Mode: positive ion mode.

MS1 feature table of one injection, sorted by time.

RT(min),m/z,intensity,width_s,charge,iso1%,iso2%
0.08,159.966,8.3e0,4,-,-,-
0.14,115.963,1.1e1,4,-,-,-
0.15,142.966,1.4e1,4,-,-,-
0.15,135.946,1.1e1,5,-,-,-
0.18,143.961,2.2e1,6,-,-,-
0.19,107.953,1.5e1,3,-,-,-
0.19,118.941,9.1e0,4,-,-,-
0.20,186.953,2.9e1,4,-,-,-
0.22,112.954,1.8e1,3,-,-,-
0.22,223.072,8.1e0,4,-,-,-
0.25,112.960,1.6e1,5,-,-,-
0.27,142.961,1.7e1,7,-,-,-
0.28,143.957,2.5e1,23,-,-,-
0.28,118.947,9.1e0,9,-,-,-
0.29,145.931,3.3e1,9,-,-,-
0.30,111.029,9.1e0,8,-,-,-
0.32,139.957,1.1e1,7,-,-,-
0.33,258.879,1.2e1,4,-,-,-
0.36,130.965,4.6e1,28,1,11,-
0.36,142.962,1.1e1,4,-,-,-
0.40,112.957,1.3e1,9,-,-,-
0.41,186.957,2.9e1,4,-,-,-
0.43,158.001,1.0e1,7,-,-,-
0.44,135.944,9.5e0,7,-,-,-
0.45,186.954,3.4e1,7,-,-,-
0.47,145.936,3.2e1,6,-,-,-
0.47,149.949,1.1e1,3,-,-,-
0.47,182.972,1.0e1,5,-,-,-
0.47,139.960,8.1e0,5,-,-,-
0.48,258.885,2.1e1,5,-,-,-
0.48,163.094,8.1e0,7,-,-,-
0.49,106.995,8.1e0,5,-,-,-
0.50,142.962,1.3e1,4,-,-,-
0.53,128.952,3.9e1,8,-,-,-
0.56,130.967,4.8e1,4,-,-,-
0.56,241.883,1.2e1,5,-,-,-
0.56,159.964,1.1e1,4,-,-,-
0.57,114.971,1.1e1,2,-,-,-
0.58,112.960,1.3e1,7,-,-,-
0.63,128.949,4.3e1,6,-,-,-
0.63,186.956,2.6e1,6,-,-,-
0.63,130.969,3.4e1,3,-,-,-
0.63,139.967,1.1e1,5,-,-,-
0.64,112.955,1.1e1,4,-,-,-
0.64,118.943,1.1e1,3,-,-,-
0.68,146.162,3.0e1,4,-,-,-
0.70,673.821,6.3e1,3,-,-,-
0.70,215.912,5.6e1,4,-,-,-
0.70,410.920,5.1e1,4,-,-,-
0.70,270.941,5.1e1,3,-,-,-
0.70,327.892,3.6e1,3,-,-,-
0.70,613.870,2.9e1,3,-,-,-
0.70,731.751,2.5e1,3,-,-,-
0.70,727.823,1.9e1,2,-,-,-
0.70,328.896,1.5e1,4,-,-,-
0.70,302.893,1.3e1,3,-,-,-
0.70,102.022,9.1e0,3,-,-,-
0.71,702.780,6.0e1,3,-,-,-
0.71,555.853,5.9e1,3,-,-,-
0.71,527.864,5.5e1,4,1,44,-
0.71,441.876,5.4e1,2,-,-,-
0.71,269.946,5.1e1,4,-,-,-
0.71,445.826,5.1e1,4,-,-,-
0.71,300.898,4.5e1,3,-,-,-
0.71,557.844,4.3e1,4,-,-,-
0.71,117.943,3.3e1,4,-,-,-
0.71,446.820,3.2e1,3,-,-,-
0.71,149.952,3.0e1,2,-,-,-
0.71,222.907,2.6e1,4,-,-,-
0.71,152.038,2.6e1,3,-,-,-
0.71,226.984,2.2e1,3,-,-,-
0.71,611.881,2.1e1,3,-,-,-
0.71,484.855,1.7e1,4,-,-,-
0.71,476.781,1.6e1,3,-,-,-
0.71,110.314,1.0e1,2,-,-,-
0.71,930.700,1.0e1,3,-,-,-
0.72,301.897,3.9e1,3,-,-,-
0.72,145.934,2.5e1,4,-,-,-
0.72,116.982,2.1e1,4,-,-,-
0.73,100.022,3.8e1,4,-,-,-
0.73,482.853,2.5e1,3,-,-,-
0.73,123.043,2.2e1,4,-,-,-
0.73,105.964,1.5e1,3,-,-,-
0.77,947.558,5.8e1,2,-,-,-
0.78,594.733,6.1e1,2,-,-,-
0.78,1082.494,6.1e1,3,-,-,-
0.78,1098.482,5.7e1,4,-,-,-
0.78,997.502,5.3e1,3,-,-,-
0.79,1199.417,5.3e1,2,-,-,-
0.79,512.772,4.5e1,3,-,-,-
0.79,1172.436,3.7e1,3,-,-,-
0.79,1275.401,3.3e1,3,-,-,-
0.79,1160.436,5.6e1,3,-,-,-
0.79,1158.437,4.8e1,3,-,-,-
0.79,1075.481,4.5e1,2,-,-,-
0.79,989.524,4.3e1,3,-,-,-
0.80,724.578,3.7e1,3,-,-,-
0.83,134.045,6.0e1,5,-,-,-
0.84,298.991,4.6e1,3,-,-,-
0.85,608.787,3.2e1,3,-,-,-
